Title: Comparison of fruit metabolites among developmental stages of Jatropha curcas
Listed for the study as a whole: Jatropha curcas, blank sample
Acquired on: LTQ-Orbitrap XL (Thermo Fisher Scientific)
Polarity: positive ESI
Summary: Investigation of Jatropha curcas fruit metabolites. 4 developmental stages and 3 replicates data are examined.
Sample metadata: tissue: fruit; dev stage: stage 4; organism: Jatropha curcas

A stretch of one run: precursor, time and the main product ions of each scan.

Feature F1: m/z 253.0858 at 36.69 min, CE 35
strong (>30%): 151.0212
medium (5-30%): 129.0909 152.1490 225.1075 238.1592
weak (<5%): 103.0885 179.0423 197.1068 207.2170 239.1206

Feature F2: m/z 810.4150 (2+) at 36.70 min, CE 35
strong (>30%): 679.8513 680.4759 736.3021 737.0156 1164.4235
medium (5-30%): 666.0853 722.6113 788.1041 801.9685 1165.4937

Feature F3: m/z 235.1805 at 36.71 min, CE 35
strong (>30%): 86.0495
medium (5-30%): 87.0551

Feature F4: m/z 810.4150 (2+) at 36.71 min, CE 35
strong (>30%): 680.2966 736.6745
medium (5-30%): 666.5383 722.9543 737.4480 788.2290 801.7789 802.4598 1164.4495 1165.4501

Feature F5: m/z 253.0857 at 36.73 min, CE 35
strong (>30%): 151.0142
medium (5-30%): 129.1132 152.1070 225.1224 238.0713
weak (<5%): 103.0373 167.1968 179.1947 197.1190 239.0000

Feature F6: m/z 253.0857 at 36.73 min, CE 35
strong (>30%): 151.0132
medium (5-30%): 129.1068 151.9419 225.0281 238.0963
weak (<5%): 103.0268 167.1608 179.2238 197.0565 239.1819

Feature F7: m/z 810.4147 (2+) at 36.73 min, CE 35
strong (>30%): 680.0732 736.6218
medium (5-30%): 666.5707 681.0372 722.5672 737.5926 787.9791 801.7191 1164.4985 1165.4940

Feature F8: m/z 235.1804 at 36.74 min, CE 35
strong (>30%): 86.0675 87.0595
weak (<5%): 166.0655

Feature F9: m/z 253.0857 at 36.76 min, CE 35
strong (>30%): 151.0423
medium (5-30%): 129.0137 152.0065 197.2335 225.0709 238.1331
weak (<5%): 103.1151 167.2188 239.1276

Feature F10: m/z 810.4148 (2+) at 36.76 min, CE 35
strong (>30%): 680.2628 736.3731 737.0357
medium (5-30%): 666.1140 722.5856 788.0617 801.8055 1065.4062 1164.4025 1165.4873

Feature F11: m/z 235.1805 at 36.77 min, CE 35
strong (>30%): 86.0665 87.0576
medium (5-30%): 166.1649
weak (<5%): 151.0404

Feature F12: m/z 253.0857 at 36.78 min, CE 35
strong (>30%): 253.0876
medium (5-30%): 151.0463
weak (<5%): 103.0989 128.9599 152.0422 179.1793 197.1932 225.1230 238.1437 239.1772

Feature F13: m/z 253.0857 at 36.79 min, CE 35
strong (>30%): 151.0673
medium (5-30%): 129.0633 152.0692 225.0551 238.1379
weak (<5%): 103.1212 167.1773 179.1795 185.1497 239.1556

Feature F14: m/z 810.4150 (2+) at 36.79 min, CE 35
strong (>30%): 680.0781 736.6154
medium (5-30%): 666.0300 722.4117 737.5692 787.8283 788.6342 801.8447 1164.4033 1165.4852

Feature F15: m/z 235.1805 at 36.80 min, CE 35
strong (>30%): 86.0759 87.0877
medium (5-30%): 166.1888

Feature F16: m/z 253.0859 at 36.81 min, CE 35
strong (>30%): 151.0448
medium (5-30%): 129.0863 152.1046 225.0979 238.1411
weak (<5%): 102.9706 107.0386 122.9610 129.9545 179.1826

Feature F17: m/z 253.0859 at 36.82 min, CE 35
strong (>30%): 151.0517
medium (5-30%): 128.9953 152.0361 225.2087 238.1359
weak (<5%): 167.0669 169.1253 185.1281 197.1264 239.0992

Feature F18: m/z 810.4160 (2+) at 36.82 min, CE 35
strong (>30%): 680.0571 736.2969 737.0820
medium (5-30%): 666.0661 681.0289 722.5963 787.8562 801.8776 1164.4109 1165.4512

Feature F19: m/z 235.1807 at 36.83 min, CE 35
strong (>30%): 86.0405 87.0541
weak (<5%): 166.1516

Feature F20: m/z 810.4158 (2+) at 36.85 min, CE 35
strong (>30%): 680.0549 736.3237 737.0085 1164.4319
medium (5-30%): 666.0903 681.0272 722.5962 788.0475 801.7686 1165.4851

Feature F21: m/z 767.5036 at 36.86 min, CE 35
strong (>30%): 749.2790
medium (5-30%): 654.2823 731.4312 739.2154
weak (<5%): 609.3264 636.2617 704.1860 721.2505 722.2084 723.3535

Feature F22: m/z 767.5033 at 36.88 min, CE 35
strong (>30%): 749.3193 750.3384
medium (5-30%): 654.2889 722.2538 731.4052 739.2668
weak (<5%): 609.3060 636.2849 723.2660 732.4493

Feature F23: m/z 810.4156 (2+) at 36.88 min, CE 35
strong (>30%): 680.0858 736.3898 737.0446 1164.4119
medium (5-30%): 666.0578 681.0356 788.0016 801.7505 1165.4479 1221.4771

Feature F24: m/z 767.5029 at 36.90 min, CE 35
strong (>30%): 749.3466
medium (5-30%): 654.2995 731.4216 739.2784 750.3405
weak (<5%): 636.3167 722.2712 723.2634 732.4969 740.3000

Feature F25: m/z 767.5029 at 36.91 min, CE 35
strong (>30%): 749.3580 750.3701
medium (5-30%): 654.2540 731.3907 739.2897 751.3625
weak (<5%): 636.3156 722.3148 723.2117 740.3448

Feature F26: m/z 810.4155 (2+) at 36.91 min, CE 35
strong (>30%): 680.0362 736.3967 737.0674 801.8004 1164.4519
medium (5-30%): 665.8667 723.0699 788.6099 1065.4144 1165.5100

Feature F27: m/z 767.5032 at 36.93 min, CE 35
strong (>30%): 749.3576 750.3417
medium (5-30%): 654.2896 731.4076 739.3110
weak (<5%): 636.3217 722.2578 723.3048 732.3393 740.2867

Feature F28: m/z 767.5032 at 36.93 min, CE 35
strong (>30%): 749.3477 750.3202
medium (5-30%): 654.2736 739.2933 751.4277
weak (<5%): 722.2745 723.3859 731.3672 732.3995 740.3276

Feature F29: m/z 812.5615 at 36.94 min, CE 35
strong (>30%): 737.6123 767.2694 802.8920 803.5187
medium (5-30%): 666.5367 680.5034 681.3450 736.7604 738.4794 789.1822

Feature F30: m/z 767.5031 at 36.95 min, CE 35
strong (>30%): 749.2591 750.3250
medium (5-30%): 654.2994 722.2249 731.4033 739.2020
weak (<5%): 609.2253 636.2390 723.2814 732.3843

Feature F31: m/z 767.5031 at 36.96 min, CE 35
strong (>30%): 749.3723 750.3389
medium (5-30%): 654.2355 739.3851 751.3698
weak (<5%): 636.3238 722.2018 723.2988 731.4156 740.3481

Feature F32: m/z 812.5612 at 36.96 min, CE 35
strong (>30%): 767.2654
medium (5-30%): 736.7469 802.4821
weak (<5%): 680.1556 681.0043 722.8110 737.5972 749.4681 788.4525

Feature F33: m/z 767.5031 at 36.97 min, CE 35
strong (>30%): 751.3036
medium (5-30%): 733.3815 741.4525 750.6797
weak (<5%): 638.3422 655.3015 656.3986 723.3602 724.2310 749.3554

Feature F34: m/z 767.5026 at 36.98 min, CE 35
strong (>30%): 749.3099 750.3558
medium (5-30%): 654.2933 722.3066 739.2126
weak (<5%): 636.2574 723.3005 731.3640 732.5009 740.3409

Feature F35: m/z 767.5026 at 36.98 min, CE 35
strong (>30%): 749.3416 750.3583
medium (5-30%): 654.3066 739.2994 751.3272
weak (<5%): 636.2979 722.2839 723.3448 731.4050 740.3676

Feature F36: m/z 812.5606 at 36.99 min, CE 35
strong (>30%): 767.2493
medium (5-30%): 737.0532
weak (<5%): 680.2443 680.9960 749.3802 788.6177 802.4011

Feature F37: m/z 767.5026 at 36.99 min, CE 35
strong (>30%): 751.3705
medium (5-30%): 733.4255 741.4393 750.7265
weak (<5%): 611.3302 638.3086 656.3647 723.5281 724.3491 749.3218

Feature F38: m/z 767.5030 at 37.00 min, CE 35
strong (>30%): 749.3160 750.4489
medium (5-30%): 654.2180 731.4358 739.2418
weak (<5%): 636.2337 722.1224 723.2817 732.3631 740.2754

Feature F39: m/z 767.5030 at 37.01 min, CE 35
strong (>30%): 749.3889 750.3475
medium (5-30%): 654.2144 739.2999 748.7861 751.3427
weak (<5%): 636.3046 722.3176 723.2839 731.3997

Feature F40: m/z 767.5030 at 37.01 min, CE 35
strong (>30%): 749.2935 750.3339
medium (5-30%): 654.2442 739.2747 751.3653
weak (<5%): 655.3212 723.2915 731.2933 732.3614 740.3788

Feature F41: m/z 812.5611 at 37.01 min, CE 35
strong (>30%): 767.2369
weak (<5%): 680.4850 736.8262 737.6024 749.3422 802.3779

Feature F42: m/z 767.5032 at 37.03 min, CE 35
strong (>30%): 749.2815 750.3561
medium (5-30%): 654.2764 731.3943 739.2715
weak (<5%): 636.2897 721.4796 722.4567 723.3263 732.5327

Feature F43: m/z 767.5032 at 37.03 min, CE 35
strong (>30%): 749.3552 750.3541
medium (5-30%): 654.2521 739.3038 751.3976
weak (<5%): 636.2830 655.2728 722.3403 723.3100 731.4196

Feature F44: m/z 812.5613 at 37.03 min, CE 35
strong (>30%): 767.2629
medium (5-30%): 736.9855
weak (<5%): 680.5690 749.3359 802.2501 802.9932

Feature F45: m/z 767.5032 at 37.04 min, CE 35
strong (>30%): 749.3434 750.3442
medium (5-30%): 654.2368 739.3335 751.3437
weak (<5%): 655.2480 722.2652 723.2734 731.3405 740.4101

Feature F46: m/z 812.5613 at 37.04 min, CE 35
strong (>30%): 768.3705
medium (5-30%): 737.7185 738.6188 750.2685 767.4938 804.1265
weak (<5%): 681.1034 681.8354 723.3705 790.0330

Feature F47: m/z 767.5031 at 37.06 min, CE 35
strong (>30%): 749.3270 750.3979
medium (5-30%): 654.2842 731.3416 739.3044
weak (<5%): 609.1902 636.2855 721.4175 722.3099 723.2778

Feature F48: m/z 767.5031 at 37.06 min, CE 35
strong (>30%): 749.3107 750.3113
medium (5-30%): 654.2914 739.2989 751.3347
weak (<5%): 636.1972 722.2213 723.2706 731.3745 740.2918

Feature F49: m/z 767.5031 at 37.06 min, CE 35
strong (>30%): 749.3367 750.3420
medium (5-30%): 739.2912 751.3127
weak (<5%): 654.2584 655.2697 722.2391 723.3329 731.4103 740.4277

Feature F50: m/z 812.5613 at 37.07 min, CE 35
strong (>30%): 767.2305
medium (5-30%): 736.8316
weak (<5%): 680.2919 681.0822 737.5292 749.3160 788.4862 802.5292

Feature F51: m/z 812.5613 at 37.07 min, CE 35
strong (>30%): 767.6743 768.3388
medium (5-30%): 681.2443 737.8596 738.8281 750.3886 804.3038
weak (<5%): 682.1321 739.7131 790.5488

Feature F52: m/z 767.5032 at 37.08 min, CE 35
strong (>30%): 749.2870 750.3604
medium (5-30%): 654.2756 731.3377 739.2567
weak (<5%): 609.1771 636.2382 722.2289 723.3146 740.3057

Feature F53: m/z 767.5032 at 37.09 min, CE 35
strong (>30%): 749.3669 750.3137
medium (5-30%): 654.2324 739.2638 751.2875
weak (<5%): 636.2631 722.2825 723.3535 731.3569 732.3763

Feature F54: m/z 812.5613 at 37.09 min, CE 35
strong (>30%): 767.2277
medium (5-30%): 737.0363 802.2756
weak (<5%): 680.4550 722.9527 749.3104 788.2315 789.0651

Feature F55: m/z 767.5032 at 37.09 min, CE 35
strong (>30%): 749.3538 750.3526
medium (5-30%): 654.2905 739.3176 751.3237
weak (<5%): 655.3128 722.3026 723.3065 731.4593 740.3652

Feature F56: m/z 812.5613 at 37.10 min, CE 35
strong (>30%): 768.3573
medium (5-30%): 681.2245 738.1290 738.9340 750.5329 767.4732 804.2800
weak (<5%): 667.8929 790.3946 805.1118

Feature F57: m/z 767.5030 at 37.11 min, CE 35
strong (>30%): 749.3652
medium (5-30%): 654.2493 731.3922 739.2489 750.3472
weak (<5%): 609.2605 636.3112 655.2198 722.2722 723.3461

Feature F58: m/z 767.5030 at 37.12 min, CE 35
strong (>30%): 749.3145 750.3725
medium (5-30%): 654.2890 739.2508 751.3734
weak (<5%): 636.2518 722.3637 723.2012 731.4029 740.3676

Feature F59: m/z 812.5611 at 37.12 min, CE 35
strong (>30%): 767.2641
medium (5-30%): 680.2631 737.1125 802.2655
weak (<5%): 666.2343 680.9769 736.4373 749.3419 788.4589 802.9878

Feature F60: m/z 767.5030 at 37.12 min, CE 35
strong (>30%): 749.3323 750.3417
medium (5-30%): 654.2566 739.2844 751.3723
weak (<5%): 655.3328 722.2965 723.3346 731.4169 740.4006
